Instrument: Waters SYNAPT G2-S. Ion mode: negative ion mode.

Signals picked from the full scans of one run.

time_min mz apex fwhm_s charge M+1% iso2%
9.72 552.3649 1.9e6 8 1 28 -
10.07 508.3392 2.8e6 8 1 26 -
10.07 568.3595 2.5e6 8 1 28 6
10.14 301.1573 1.3e7 29 1 15 2
10.39 339.1998 8.3e6 105 1 20 6
10.39 281.1214 1.2e6 89 1 16 -
10.42 116.9281 1.0e6 109 - - -
10.53 379.1574 6.6e5 9 1 34 -
10.92 355.1580 1.7e6 6 1 28 8
14.06 561.1020 9.6e5 30 1 25 -
14.10 311.1680 6.5e6 23 1 17 5
14.10 339.1993 5.5e6 19 1 19 6
14.10 340.8576 6.5e5 8 - - -
14.16 174.9555 8.8e5 10 1 4 -
14.20 281.1209 9.3e5 23 1 16 -
14.23 325.1836 2.4e6 28 1 19 7
14.23 545.2406 6.7e5 24 1 28 10
14.30 363.0892 1.1e6 17 1 19 9
14.30 553.1000 8.0e5 17 1 27 -
14.33 501.0688 5.6e6 23 1 20 9
14.33 515.0842 1.2e6 17 1 23 11
14.33 459.1640 9.2e5 15 1 25 6
14.38 539.1211 2.3e7 19 1 27 10
14.38 407.0639 1.8e7 27 1 16 7
14.38 571.1102 1.2e6 23 1 27 12
14.38 265.1105 9.3e5 17 1 12 9
14.38 231.0321 8.8e5 27 1 10 8
14.38 585.1249 8.0e5 27 1 27 12
14.41 309.1006 1.5e7 17 1 12 6
14.41 429.0446 8.0e5 38 1 18 10
14.55 168.9886 1.5e6 17 1 3 -
14.55 224.0014 1.1e6 21 1 11 5
14.58 197.8070 2.8e6 8 - - -
14.58 195.8102 2.2e6 8 - - -
14.58 199.8041 1.3e6 8 - - -
14.58 160.8414 6.6e5 10 - - -
14.58 205.8390 6.4e5 10 - - -
14.58 207.8358 6.1e5 10 - - -
